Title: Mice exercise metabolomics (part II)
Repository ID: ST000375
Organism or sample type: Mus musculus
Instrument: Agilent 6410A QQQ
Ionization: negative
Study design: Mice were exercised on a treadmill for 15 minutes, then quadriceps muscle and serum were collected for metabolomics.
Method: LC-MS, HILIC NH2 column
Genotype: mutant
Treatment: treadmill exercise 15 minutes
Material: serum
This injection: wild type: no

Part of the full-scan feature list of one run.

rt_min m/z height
32.08 326.028 8.0e2
32.10 157.126 2.5e3
32.10 234.927 1.5e3
32.10 327.020 9.5e2
32.10 241.218 9.1e2
32.11 271.088 8.8e2
32.11 121.032 8.2e2
32.13 154.950 3.0e3
32.13 196.909 8.6e2
32.13 726.502 8.4e2
32.15 283.266 3.6e3
32.15 325.022 1.8e3
32.15 233.927 1.6e3
32.16 339.039 1.4e3
32.18 417.075 1.5e3
32.18 274.059 1.4e3
32.18 272.889 1.1e3
32.21 287.915 1.3e3
32.21 235.185 1.1e3
32.21 364.890 9.5e2
32.23 312.909 2.0e3
32.25 209.936 1.5e3
32.26 199.173 9.6e2
32.28 193.055 2.0e3
32.28 725.997 1.0e3
32.28 329.094 9.0e2
32.28 141.020 8.5e2
32.33 256.238 1.3e3
32.35 211.066 8.1e2
32.36 209.069 1.1e3
32.38 124.010 9.8e2
32.40 136.938 1.2e3
32.43 230.989 1.0e3
32.43 330.086 9.0e2
32.45 235.183 1.0e3
32.46 176.048 2.5e3
32.46 194.911 1.8e3
32.46 115.079 1.6e3
32.48 197.809 2.3e3
32.48 256.239 1.4e3
32.48 326.030 8.1e2
32.50 292.896 8.9e2
32.50 330.973 7.8e2
32.53 314.911 8.6e2
32.53 196.904 8.1e2
32.55 199.808 9.2e2
32.56 232.996 1.1e3
32.56 173.961 9.2e2
32.58 234.924 1.5e3
32.58 115.077 1.5e3
32.58 1040.039 1.3e3
32.58 250.983 8.8e2
32.58 180.993 8.6e2
32.61 199.175 1.1e3
32.61 275.110 1.0e3
32.61 272.885 9.9e2
32.61 345.094 9.0e2
32.63 195.813 2.0e3
32.63 233.925 1.4e3
32.65 227.204 1.4e3
32.65 250.040 8.7e2
32.66 265.151 1.2e3
32.66 327.024 9.1e2
32.68 967.000 2.0e3
32.68 129.094 8.0e2
32.70 234.927 1.3e3
32.75 312.911 1.8e3
32.75 982.996 1.8e3
32.75 705.991 8.8e2
32.75 330.081 8.4e2
32.76 292.894 8.7e2
32.83 312.913 1.7e3
32.83 141.019 9.5e2
32.85 199.805 1.1e3
32.85 284.269 9.7e2
32.90 197.809 2.1e3
32.90 195.813 1.6e3
32.90 234.006 7.9e2
32.91 288.912 2.7e3
32.93 232.999 1.1e3
32.93 806.990 8.2e2
32.95 171.141 1.9e3
32.95 744.954 9.0e2
32.96 233.927 1.5e3
32.96 794.949 7.9e2
32.98 195.811 1.6e3
32.98 199.172 1.2e3
33.00 248.045 2.1e3
33.00 235.183 1.3e3
33.00 209.936 1.3e3
33.00 241.218 8.3e2
33.01 271.088 9.3e2
33.01 271.158 8.3e2
33.01 234.005 7.9e2
33.03 143.110 1.9e3
33.03 225.085 8.0e2
33.05 136.939 1.3e3
33.05 345.091 1.2e3
33.06 345.095 9.7e2
33.06 214.916 9.1e2
